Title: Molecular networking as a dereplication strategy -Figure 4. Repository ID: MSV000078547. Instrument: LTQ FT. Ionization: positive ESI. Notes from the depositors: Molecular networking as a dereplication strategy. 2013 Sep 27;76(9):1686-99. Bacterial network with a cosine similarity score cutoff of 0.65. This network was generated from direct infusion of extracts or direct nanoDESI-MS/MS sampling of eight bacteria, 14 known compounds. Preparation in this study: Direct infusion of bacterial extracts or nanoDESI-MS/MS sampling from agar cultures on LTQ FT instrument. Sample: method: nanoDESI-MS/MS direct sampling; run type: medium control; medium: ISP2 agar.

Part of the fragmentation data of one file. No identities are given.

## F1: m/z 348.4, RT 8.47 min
129.0 <36>, 130.0 <15>, 136.0 <37>, 147.0 <49>, 184.9 <24>, 201.0 <11>, 216.1 <10>, 219.0 <12>, 303.1 <13>, 329.1 <85>, 330.1 <100>, 331.1 <20>, 338.1 <10>, 339.0 <11>

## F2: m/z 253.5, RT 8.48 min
135.9 <6>, 154.0 <7>, 166.0 <28>, 182.0 <14>, 194.0 <87>, 195.0 <100>, 207.0 <26>, 208.0 <5>, 208.9 <5>, 212.0 <6>, 225.0 <9>, 235.0 <64>, 236.0 <19>, 237.0 <92>

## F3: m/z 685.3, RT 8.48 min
342.1 <18>, 456.1 <13>, 513.1 <14>, 527.0 <13>, 553.2 <24>, 569.3 <18>, 640.2 <15>, 642.3 <15>, 648.3 <15>, 649.1 <24>, 666.2 <91>, 667.3 <100>, 668.3 <51>, 669.4 <17>

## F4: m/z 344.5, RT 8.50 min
129.0 <27>, 147.1 <35>, 175.0 <46>, 211.0 <34>, 213.0 <31>, 227.0 <19>, 228.0 <37>, 270.1 <19>, 310.1 <36>, 325.1 <66>, 326.1 <100>, 327.1 <73>, 328.1 <88>, 335.5 <27>

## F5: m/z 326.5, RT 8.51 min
155.9 <20>, 195.1 <20>, 212.0 <13>, 213.0 <16>, 229.1 <29>, 237.1 <12>, 250.9 <15>, 279.1 <16>, 280.1 <15>, 281.0 <18>, 307.0 <62>, 308.1 <100>, 309.0 <45>, 316.1 <13>

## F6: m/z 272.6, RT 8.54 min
154.9 <8>, 157.0 <10>, 158.9 <8>, 175.0 <18>, 197.0 <9>, 201.0 <26>, 212.0 <19>, 213.0 <26>, 225.9 <8>, 228.1 <15>, 254.0 <100>, 255.0 <68>, 262.9 <9>, 264.0 <10>

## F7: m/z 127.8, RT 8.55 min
81.0 <10>, 82.0 <22>, 83.1 <3>, 84.1 <8>, 85.0 <11>, 86.1 <7>, 97.1 <4>, 99.0 <17>, 100.0 <14>, 108.9 <100>, 110.1 <18>

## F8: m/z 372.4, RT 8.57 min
118.0 <19>, 129.0 <8>, 147.0 <11>, 191.9 <7>, 240.0 <6>, 254.0 <100>, 255.0 <7>, 256.1 <7>, 274.1 <7>, 280.9 <7>, 353.1 <14>, 354.1 <13>, 355.0 <15>, 356.1 <7>

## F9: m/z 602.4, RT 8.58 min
260.0 <18>, 455.1 <23>, 470.1 <21>, 471.2 <19>, 474.0 <16>, 484.1 <22>, 527.1 <42>, 543.0 <17>, 583.2 <67>, 584.2 <100>, 585.2 <68>, 586.2 <21>, 592.3 <20>, 593.0 <19>

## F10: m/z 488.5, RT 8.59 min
229.1 <19>, 260.1 <18>, 261.0 <26>, 341.1 <25>, 355.0 <20>, 356.1 <18>, 357.1 <38>, 373.1 <17>, 374.1 <18>, 469.2 <58>, 470.1 <100>, 471.1 <87>, 472.1 <30>, 478.4 <27>

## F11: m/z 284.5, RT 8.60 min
151.0 <13>, 152.0 <27>, 170.0 <15>, 192.9 <8>, 195.1 <9>, 224.0 <15>, 238.0 <15>, 239.2 <15>, 248.0 <20>, 257.0 <20>, 265.0 <43>, 266.0 <100>, 267.0 <40>, 268.1 <32>

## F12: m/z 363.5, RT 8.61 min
129.0 <13>, 214.9 <17>, 231.0 <26>, 245.0 <15>, 246.0 <27>, 247.1 <13>, 249.1 <14>, 272.1 <29>, 273.1 <35>, 344.1 <100>, 345.0 <68>, 346.1 <49>, 353.1 <21>, 353.9 <25>
